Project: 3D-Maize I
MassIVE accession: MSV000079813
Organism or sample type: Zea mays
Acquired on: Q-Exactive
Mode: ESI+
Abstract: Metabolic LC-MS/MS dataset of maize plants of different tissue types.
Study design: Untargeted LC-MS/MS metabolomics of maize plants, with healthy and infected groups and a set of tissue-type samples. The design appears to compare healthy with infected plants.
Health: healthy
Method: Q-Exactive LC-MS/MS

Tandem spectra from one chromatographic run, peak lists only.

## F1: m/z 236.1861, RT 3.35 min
m/z 81.0710, intensità 117; m/z 86.0614, intensità 94; m/z 90.9781, intensità 353; m/z 95.0868, intensità 123; m/z 123.1187, intensità 133; m/z 130.0880, intensità 439; m/z 131.0878, intensità 93; m/z 133.1026, intensità 87; m/z 136.0541, intensità 730; m/z 138.0507, intensità 196; m/z 142.1229, intensità 999; m/z 159.1180, intensità 308; m/z 163.1505, intensità 375; m/z 172.9548, intensità 93; m/z 177.0561, intensità 104; m/z 177.1288, intensità 115; m/z 178.0519, intensità 174; m/z 181.0883, intensità 128; m/z 191.1454, intensità 102; m/z 197.1214, intensità 87; m/z 213.9260, intensità 322; m/z 219.1405, intensità 106

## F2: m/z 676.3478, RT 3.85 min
m/z 81.0710, intensità 48; m/z 170.0998, intensità 446; m/z 171.1047, intensità 39; m/z 231.0466, intensità 132; m/z 233.0605, intensità 43; m/z 241.7374, intensità 41; m/z 272.1195, intensità 270; m/z 273.1297, intensità 60; m/z 277.2197, intensità 163; m/z 332.0897, intensità 43; m/z 334.2249, intensità 53; m/z 362.2205, intensità 47; m/z 402.1804, intensità 57; m/z 409.2546, intensità 60; m/z 426.2758, intensità 202; m/z 427.2755, intensità 43; m/z 511.2936, intensità 140; m/z 529.2939, intensità 999; m/z 530.2973, intensità 346; m/z 531.3000, intensità 79; m/z 583.3131, intensità 44; m/z 601.3313, intensità 47

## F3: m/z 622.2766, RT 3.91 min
m/z 152.0334, intensità 26; m/z 203.0448, intensità 24; m/z 221.0557, intensità 36; m/z 251.0677, intensità 26; m/z 278.0747, intensità 213; m/z 287.0593, intensità 156; m/z 288.0634, intensità 114; m/z 289.0627, intensità 24; m/z 296.0887, intensità 34; m/z 347.1683, intensità 57; m/z 349.1799, intensità 230; m/z 350.1879, intensità 59; m/z 374.2190, intensità 25; m/z 475.2338, intensità 86; m/z 493.2337, intensità 840; m/z 494.2393, intensità 256; m/z 495.2448, intensità 41; m/z 577.2647, intensità 100; m/z 578.2672, intensità 25; m/z 604.2789, intensità 110; m/z 605.2722, intensità 28; m/z 622.2770, intensità 999

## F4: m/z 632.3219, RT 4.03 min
m/z 93.0715, intensità 35; m/z 99.0822, intensità 37; m/z 145.0627, intensità 102; m/z 151.1138, intensità 138; m/z 159.1186, intensità 46; m/z 177.1292, intensità 35; m/z 231.0441, intensità 165; m/z 275.2045, intensità 115; m/z 307.2318, intensità 328; m/z 308.2327, intensità 30; m/z 332.2089, intensità 46; m/z 338.2179, intensità 46; m/z 350.2221, intensità 32; m/z 364.2379, intensità 200; m/z 382.2463, intensità 40; m/z 407.2408, intensità 40; m/z 467.2576, intensità 999; m/z 468.2601, intensità 376; m/z 469.2637, intensità 38; m/z 485.2690, intensità 175; m/z 486.2794, intensità 92; m/z 557.2959, intensità 35

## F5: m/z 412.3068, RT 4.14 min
m/z 87.0454, intensità 30; m/z 97.0667, intensità 22; m/z 123.1183, intensità 33; m/z 182.1539, intensità 845; m/z 183.1456, intensità 22; m/z 183.1598, intensità 129; m/z 188.0959, intensità 23; m/z 202.1105, intensità 31; m/z 213.0932, intensità 32; m/z 223.7848, intensità 20; m/z 254.1778, intensità 45; m/z 301.1465, intensità 30; m/z 412.3055, intensità 999

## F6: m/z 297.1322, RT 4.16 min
m/z 80.9982, intensità 41; m/z 81.0712, intensità 191; m/z 87.0454, intensità 48; m/z 89.0610, intensità 79; m/z 95.0867, intensità 98; m/z 97.1027, intensità 47; m/z 119.0872, intensità 52; m/z 123.1183, intensità 75; m/z 124.1138, intensità 56; m/z 133.0651, intensità 829; m/z 137.0983, intensità 51; m/z 143.0957, intensità 66; m/z 176.9402, intensità 49; m/z 193.0614, intensità 52; m/z 202.1099, intensità 63; m/z 210.1869, intensità 57; m/z 232.9285, intensità 404; m/z 250.9426, intensità 307; m/z 297.1315, intensità 999

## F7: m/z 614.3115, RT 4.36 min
m/z 81.0713, intensità 58; m/z 107.0872, intensità 42; m/z 168.0864, intensità 78; m/z 216.0595, intensità 53; m/z 231.0430, intensità 84; m/z 256.1364, intensità 82; m/z 270.1027, intensità 105; m/z 271.1139, intensità 48; m/z 275.2000, intensità 70; m/z 296.1678, intensità 279; m/z 297.1709, intensità 57; m/z 358.1618, intensità 49; m/z 364.2366, intensità 48; m/z 382.2405, intensità 83; m/z 398.1866, intensità 229; m/z 399.1919, intensità 103; m/z 467.1932, intensità 44; m/z 467.2574, intensità 999; m/z 468.2604, intensità 350; m/z 469.2585, intensità 87; m/z 539.2789, intensità 123; m/z 540.2916, intensità 53

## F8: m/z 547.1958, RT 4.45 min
m/z 91.0555, intensità 28; m/z 107.0507, intensità 35; m/z 119.0508, intensità 97; m/z 147.0440, intensità 999; m/z 148.0496, intensità 70; m/z 167.0724, intensità 75; m/z 219.0667, intensità 45; m/z 229.0884, intensità 33; m/z 231.1043, intensità 56; m/z 291.1040, intensità 36; m/z 351.1290, intensità 74; m/z 353.1042, intensità 31; m/z 368.1297, intensità 37; m/z 383.1487, intensità 295; m/z 384.1599, intensità 102

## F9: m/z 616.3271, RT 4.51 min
m/z 81.0712, intensità 49; m/z 95.0871, intensità 54; m/z 170.0998, intensità 280; m/z 191.1450, intensità 21; m/z 231.0435, intensità 88; m/z 256.1362, intensità 124; m/z 272.1187, intensità 226; m/z 273.1238, intensità 93; m/z 277.2155, intensità 82; m/z 352.2352, intensità 24; m/z 358.1620, intensità 53; m/z 366.2449, intensità 94; m/z 384.2617, intensità 20; m/z 469.2729, intensità 999; m/z 470.2757, intensità 302; m/z 471.2756, intensità 100; m/z 541.2949, intensità 89; m/z 542.3064, intensità 50

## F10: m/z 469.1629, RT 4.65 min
m/z 84.0818, intensità 52; m/z 116.1080, intensità 52; m/z 133.0658, intensità 55; m/z 172.0978, intensità 59; m/z 258.1090, intensità 46; m/z 301.6749, intensità 44; m/z 346.1944, intensità 49; m/z 469.1628, intensità 999

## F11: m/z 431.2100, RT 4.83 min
m/z 83.0505, intensità 21; m/z 105.0704, intensità 24; m/z 107.0860, intensità 49; m/z 111.0443, intensità 41; m/z 119.0858, intensità 266; m/z 129.0549, intensità 50; m/z 133.0649, intensità 999; m/z 134.0682, intensità 98; m/z 135.0805, intensità 90; m/z 151.0754, intensità 47; m/z 155.0703, intensità 200; m/z 173.0811, intensità 42; m/z 217.1068, intensità 39; m/z 279.1229, intensità 46; m/z 389.1801, intensità 21

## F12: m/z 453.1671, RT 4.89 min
m/z 262.0193, intensità 5; m/z 453.1671, intensità 999

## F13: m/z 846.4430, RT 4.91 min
m/z 107.0871, intensità 46; m/z 119.0858, intensità 999; m/z 120.0906, intensità 104; m/z 129.0561, intensità 34; m/z 135.0805, intensità 254; m/z 136.0856, intensità 35; m/z 147.0665, intensità 29; m/z 281.1389, intensità 68; m/z 415.2118, intensità 216; m/z 416.2152, intensità 74; m/z 437.1938, intensità 356; m/z 438.1971, intensità 90

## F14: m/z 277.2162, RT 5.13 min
m/z 79.0549, intensità 541; m/z 81.0705, intensità 370; m/z 87.0446, intensità 327; m/z 91.0548, intensità 192; m/z 93.0704, intensità 999; m/z 95.0860, intensità 320; m/z 105.0702, intensità 135; m/z 107.0859, intensità 522; m/z 109.1015, intensità 234; m/z 119.0858, intensità 132; m/z 121.1014, intensità 598; m/z 133.1012, intensità 213; m/z 135.1169, intensità 819; m/z 136.1202, intensità 115; m/z 147.0460, intensità 131; m/z 147.1170, intensità 116; m/z 149.0137, intensità 110; m/z 149.0253, intensità 155; m/z 149.1345, intensità 312; m/z 156.0361, intensità 133; m/z 165.0546, intensità 160; m/z 172.0967, intensità 522

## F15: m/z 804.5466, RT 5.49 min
m/z 81.0706, intensità 37; m/z 86.0970, intensità 230; m/z 95.0861, intensità 35; m/z 109.1017, intensità 20; m/z 124.9999, intensità 60; m/z 146.9818, intensità 333; m/z 184.0734, intensità 999; m/z 185.0769, intensità 50; m/z 599.5025, intensità 21; m/z 621.4847, intensità 130; m/z 622.4880, intensità 63; m/z 623.4987, intensità 27; m/z 745.4777, intensità 76; m/z 746.4803, intensità 40; m/z 747.4932, intensità 21; m/z 804.5461, intensità 108

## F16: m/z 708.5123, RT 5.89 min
m/z 81.0705, intensità 44; m/z 95.0860, intensità 46; m/z 134.9818, intensità 111; m/z 327.0779, intensità 92; m/z 383.1407, intensità 262; m/z 384.1439, intensità 60; m/z 439.2033, intensità 479; m/z 440.2065, intensità 165; m/z 495.2659, intensità 999; m/z 496.2692, intensità 403; m/z 497.2725, intensità 60; m/z 551.3284, intensità 529; m/z 552.3318, intensità 245; m/z 553.3344, intensità 36; m/z 595.4714, intensità 56; m/z 597.4858, intensità 127; m/z 607.3910, intensità 533; m/z 608.3943, intensità 267; m/z 609.3976, intensità 56; m/z 663.4534, intensità 407; m/z 664.4571, intensità 254; m/z 665.4600, intensità 44

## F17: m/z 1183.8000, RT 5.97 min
m/z 95.0870, intensità 77; m/z 363.1714, intensità 109; m/z 383.1394, intensità 164; m/z 439.2036, intensità 489; m/z 440.2063, intensità 204; m/z 495.2654, intensità 999; m/z 496.2696, intensità 531; m/z 497.2832, intensità 80; m/z 551.3285, intensità 624; m/z 552.3308, intensità 329; m/z 553.3428, intensità 80; m/z 597.4854, intensità 157; m/z 598.5013, intensità 84; m/z 599.5015, intensità 174; m/z 607.3909, intensità 570; m/z 608.3959, intensità 426; m/z 609.4084, intensità 89; m/z 663.4536, intensità 845; m/z 664.4573, intensità 740; m/z 665.4630, intensità 164; m/z 708.5250, intensità 81; m/z 709.5239, intensità 87

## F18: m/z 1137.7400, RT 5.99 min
m/z 327.0782, intensità 112; m/z 363.1777, intensità 30; m/z 383.1409, intensità 261; m/z 384.1521, intensità 47; m/z 439.2033, intensità 493; m/z 440.2077, intensità 115; m/z 495.1972, intensità 40; m/z 495.2659, intensità 999; m/z 496.2689, intensità 286; m/z 551.3281, intensità 469; m/z 552.3326, intensità 207; m/z 607.3916, intensità 485; m/z 608.3940, intensità 165; m/z 609.4067, intensità 27; m/z 663.4531, intensità 312; m/z 664.4574, intensità 148

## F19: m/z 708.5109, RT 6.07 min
m/z 134.9818, intensità 27; m/z 327.0777, intensità 122; m/z 328.0810, intensità 23; m/z 383.1407, intensità 291; m/z 384.1440, intensità 82; m/z 439.2032, intensità 579; m/z 440.2065, intensità 210; m/z 441.2082, intensità 24; m/z 495.2658, intensità 999; m/z 496.2693, intensità 403; m/z 497.2725, intensità 54; m/z 551.3285, intensità 490; m/z 552.3320, intensità 233; m/z 553.3342, intensità 32; m/z 597.4868, intensità 24; m/z 607.3910, intensità 527; m/z 608.3940, intensità 286; m/z 609.3997, intensità 43; m/z 663.4534, intensità 428; m/z 664.4570, intensità 247; m/z 665.4594, intensità 48

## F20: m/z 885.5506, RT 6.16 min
m/z 81.0711, intensità 40; m/z 100.1138, intensità 39; m/z 184.0763, intensità 208; m/z 459.2249, intensità 141; m/z 460.2328, intensità 64; m/z 461.2361, intensità 50; m/z 473.2340, intensità 219; m/z 487.2553, intensità 113; m/z 492.2602, intensità 39; m/z 515.2429, intensità 92; m/z 519.2485, intensità 51; m/z 547.2332, intensità 458; m/z 548.2488, intensità 196; m/z 549.2480, intensità 42; m/z 575.2664, intensità 257; m/z 579.2724, intensità 45; m/z 607.2526, intensità 407; m/z 608.2700, intensità 152; m/z 825.5463, intensità 146; m/z 826.5420, intensità 65; m/z 855.7077, intensità 39; m/z 885.5524, intensità 999

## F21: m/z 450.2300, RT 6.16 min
m/z 81.0713, intensità 74; m/z 83.0503, intensità 32; m/z 83.0865, intensità 56; m/z 95.0869, intensità 86; m/z 109.1024, intensità 70; m/z 111.0457, intensità 130; m/z 111.1185, intensità 24; m/z 121.1026, intensità 23; m/z 123.1182, intensità 35; m/z 127.0768, intensità 23; m/z 129.0562, intensità 33; m/z 155.0703, intensità 999; m/z 156.0755, intensità 81; m/z 169.0278, intensità 34; m/z 173.0812, intensità 185; m/z 217.1105, intensità 145; m/z 389.1886, intensità 96; m/z 433.2067, intensità 871; m/z 433.4127, intensità 27; m/z 434.2119, intensità 232; m/z 435.2171, intensità 39

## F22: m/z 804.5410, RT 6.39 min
m/z 79.0553, intensità 25; m/z 81.0713, intensità 130; m/z 83.0867, intensità 25; m/z 86.0970, intensità 379; m/z 93.0710, intensità 79; m/z 95.0870, intensità 129; m/z 109.1021, intensità 37; m/z 121.1024, intensità 31; m/z 123.1182, intensità 24; m/z 138.0932, intensità 30; m/z 146.9819, intensità 999; m/z 184.0760, intensità 213; m/z 599.5180, intensità 93; m/z 621.4860, intensità 402; m/z 622.4880, intensità 211; m/z 623.5118, intensità 107; m/z 736.5314, intensità 744; m/z 737.5370, intensità 477; m/z 738.5571, intensità 78; m/z 745.4806, intensità 224; m/z 746.4916, intensità 85; m/z 747.5056, intensità 102

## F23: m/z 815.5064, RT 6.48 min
m/z 85.0775, intensità 47; m/z 86.0974, intensità 26; m/z 95.0871, intensità 39; m/z 103.1121, intensità 20; m/z 112.0888, intensità 27; m/z 121.1027, intensità 37; m/z 184.0735, intensità 537; m/z 260.9405, intensità 23; m/z 262.2542, intensità 37; m/z 266.1380, intensità 25; m/z 278.0668, intensità 25; m/z 280.2654, intensità 36; m/z 340.0760, intensità 27; m/z 405.0711, intensità 23; m/z 636.6067, intensità 113; m/z 787.4356, intensità 27; m/z 815.5070, intensità 999

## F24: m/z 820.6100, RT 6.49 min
m/z 81.0710, intensità 149; m/z 93.0711, intensità 76; m/z 95.0868, intensità 251; m/z 109.1024, intensità 118; m/z 110.0729, intensità 310; m/z 112.0887, intensità 320; m/z 147.1181, intensità 74; m/z 158.0834, intensità 256; m/z 158.1198, intensità 366; m/z 161.1348, intensità 71; m/z 177.0580, intensità 101; m/z 184.0751, intensità 91; m/z 215.8907, intensità 68; m/z 283.2632, intensità 999; m/z 284.2699, intensità 130; m/z 334.9644, intensità 71; m/z 335.2585, intensità 486; m/z 337.2730, intensità 460; m/z 451.4580, intensità 67; m/z 482.3145, intensità 119; m/z 492.8256, intensità 73; m/z 764.0899, intensità 70

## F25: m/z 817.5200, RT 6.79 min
m/z 81.0712, intensità 41; m/z 85.0773, intensità 42; m/z 109.0194, intensità 34; m/z 129.9312, intensità 36; m/z 135.1118, intensità 35; m/z 162.0389, intensità 34; m/z 184.0759, intensità 307; m/z 261.9510, intensità 35; m/z 817.5184, intensità 999

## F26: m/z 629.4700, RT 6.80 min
m/z 81.0712, intensità 58; m/z 83.0868, intensità 16; m/z 93.0711, intensità 12; m/z 95.0870, intensità 59; m/z 109.1028, intensità 22; m/z 119.0868, intensità 12; m/z 121.1028, intensità 12; m/z 135.1180, intensità 15; m/z 288.9188, intensità 11; m/z 313.2781, intensità 43; m/z 317.1745, intensità 31; m/z 317.2082, intensità 375; m/z 318.2182, intensità 77; m/z 319.2265, intensità 12; m/z 335.2629, intensità 50; m/z 373.2347, intensità 163; m/z 374.2455, intensità 69; m/z 395.7772, intensità 11; m/z 418.0582, intensità 11; m/z 426.9474, intensità 12; m/z 519.4122, intensità 18; m/z 629.4745, intensità 999

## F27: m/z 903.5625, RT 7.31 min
m/z 450.2106, intensità 84; m/z 473.2442, intensità 241; m/z 474.2431, intensità 79; m/z 487.2529, intensità 92; m/z 515.2523, intensità 162; m/z 522.2310, intensità 144; m/z 549.2257, intensità 229; m/z 550.2311, intensità 166; m/z 551.2350, intensità 140; m/z 565.2483, intensità 301; m/z 575.2653, intensità 392; m/z 576.2806, intensità 175; m/z 581.2401, intensità 999; m/z 582.2459, intensità 641; m/z 583.2643, intensità 314; m/z 624.2712, intensità 177; m/z 625.2641, intensità 432; m/z 626.2792, intensità 199; m/z 661.3137, intensità 208; m/z 662.3176, intensità 157; m/z 860.5521, intensità 133; m/z 903.5608, intensità 319

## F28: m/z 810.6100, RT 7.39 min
m/z 81.0713, intensità 19; m/z 85.0774, intensità 35; m/z 86.0978, intensità 67; m/z 101.0721, intensità 20; m/z 103.9484, intensità 18; m/z 125.0019, intensità 24; m/z 126.1034, intensità 26; m/z 132.9862, intensità 19; m/z 136.9883, intensità 16; m/z 184.0735, intensità 623; m/z 185.0796, intensità 27; m/z 338.9771, intensità 17; m/z 657.9985, intensità 19; m/z 681.5234, intensità 20; m/z 764.3167, intensità 19; m/z 810.6053, intensità 999

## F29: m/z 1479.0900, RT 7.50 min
m/z 81.0710, intensità 34; m/z 93.0712, intensità 35; m/z 94.0663, intensità 30; m/z 134.9830, intensità 37; m/z 184.0734, intensità 366; m/z 195.0061, intensità 100; m/z 250.2562, intensità 56; m/z 262.2265, intensità 56; m/z 262.2527, intensità 999; m/z 263.2555, intensità 190; m/z 280.2680, intensità 101; m/z 572.5411, intensità 180; m/z 573.5529, intensità 61; m/z 590.5519, intensità 134; m/z 591.5686, intensità 75; m/z 597.4980, intensità 75; m/z 709.4865, intensità 36; m/z 752.6134, intensità 74; m/z 753.6229, intensità 58; m/z 792.5959, intensità 985; m/z 793.5986, intensità 648; m/z 794.6002, intensità 141

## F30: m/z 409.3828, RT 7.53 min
m/z 81.0705, intensità 403; m/z 93.0709, intensità 109; m/z 95.0860, intensità 999; m/z 97.1022, intensità 106; m/z 107.0859, intensità 352; m/z 109.1016, intensità 708; m/z 111.1179, intensità 155; m/z 121.1013, intensità 415; m/z 123.1186, intensità 368; m/z 135.1186, intensità 244; m/z 137.1345, intensità 320; m/z 147.1185, intensità 176; m/z 149.1324, intensità 559; m/z 161.1351, intensità 215; m/z 163.1482, intensità 374; m/z 175.1502, intensità 105; m/z 177.1663, intensità 283; m/z 189.1664, intensità 270; m/z 191.1793, intensità 572; m/z 203.1803, intensità 330; m/z 217.1978, intensità 198; m/z 231.2141, intensità 241

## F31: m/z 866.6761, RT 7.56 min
m/z 110.0723, intensità 30; m/z 118.8397, intensità 18; m/z 151.9171, intensità 17; m/z 166.8317, intensità 15; m/z 184.0594, intensità 17; m/z 184.0748, intensità 38; m/z 334.8365, intensità 17; m/z 369.2242, intensità 17; m/z 379.9582, intensità 18; m/z 389.3656, intensità 17; m/z 403.9212, intensità 20; m/z 471.4044, intensità 18; m/z 472.5754, intensità 20; m/z 731.4714, intensità 27; m/z 866.6680, intensità 999

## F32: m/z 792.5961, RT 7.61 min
m/z 85.0766, intensità 10; m/z 86.0979, intensità 7; m/z 146.9818, intensità 11; m/z 184.0736, intensità 21; m/z 198.9772, intensità 8; m/z 376.3192, intensità 11; m/z 482.3084, intensità 28; m/z 483.3208, intensità 7; m/z 792.5954, intensità 999

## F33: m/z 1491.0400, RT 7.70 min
m/z 86.0970, intensità 179; m/z 125.0016, intensità 56; m/z 146.9817, intensità 211; m/z 184.0733, intensità 999; m/z 185.0772, intensità 48; m/z 575.5042, intensità 21; m/z 597.4837, intensità 60; m/z 598.4896, intensità 33; m/z 621.4869, intensità 30; m/z 721.4799, intensità 36; m/z 780.5527, intensità 96; m/z 781.5550, intensità 50; m/z 782.5669, intensità 56; m/z 804.5526, intensità 37; m/z 805.5558, intensità 22

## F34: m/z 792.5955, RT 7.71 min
m/z 81.0714, intensità 19; m/z 85.0774, intensità 15; m/z 86.0970, intensità 74; m/z 95.0871, intensità 17; m/z 109.1026, intensità 6; m/z 121.1027, intensità 6; m/z 125.0013, intensità 16; m/z 146.9818, intensità 132; m/z 184.0733, intensità 222; m/z 185.0445, intensità 6; m/z 185.0789, intensità 13; m/z 195.0058, intensità 17; m/z 198.9744, intensità 47; m/z 482.3099, intensità 30; m/z 597.4969, intensità 19; m/z 609.4916, intensità 6; m/z 612.5446, intensità 7; m/z 621.4831, intensità 27; m/z 622.4998, intensità 12; m/z 721.4866, intensità 12; m/z 780.5627, intensità 7; m/z 792.5954, intensità 999

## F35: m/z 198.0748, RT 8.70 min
m/z 88.9698, intensità 99; m/z 100.0772, intensità 143; m/z 107.9514, intensità 50; m/z 114.9732, intensità 105; m/z 123.0459, intensità 84; m/z 125.0029, intensità 190; m/z 125.9621, intensità 46; m/z 128.9508, intensità 611; m/z 130.0864, intensità 999; m/z 131.0915, intensità 91; m/z 135.9470, intensità 198; m/z 140.0707, intensità 659; m/z 141.0757, intensità 92; m/z 146.9613, intensità 505; m/z 153.9579, intensità 185; m/z 158.0043, intensità 74; m/z 158.9614, intensità 261; m/z 174.9848, intensità 183; m/z 176.9730, intensità 72; m/z 179.0557, intensità 100; m/z 194.9438, intensità 196; m/z 198.0783, intensità 129

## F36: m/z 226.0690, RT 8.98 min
m/z 86.0614, intensità 71; m/z 90.9772, intensità 268; m/z 113.9655, intensità 34; m/z 128.9515, intensità 24; m/z 146.9627, intensità 28; m/z 158.0835, intensità 999; m/z 159.0868, intensità 110; m/z 163.9424, intensità 111; m/z 165.0443, intensità 83; m/z 169.1534, intensità 21; m/z 170.0835, intensità 99; m/z 180.0664, intensità 26; m/z 181.9522, intensità 36; m/z 184.9718, intensità 90; m/z 186.9584, intensità 26; m/z 198.9251, intensità 21; m/z 203.9404, intensità 39; m/z 208.0620, intensità 52; m/z 226.0723, intensità 24
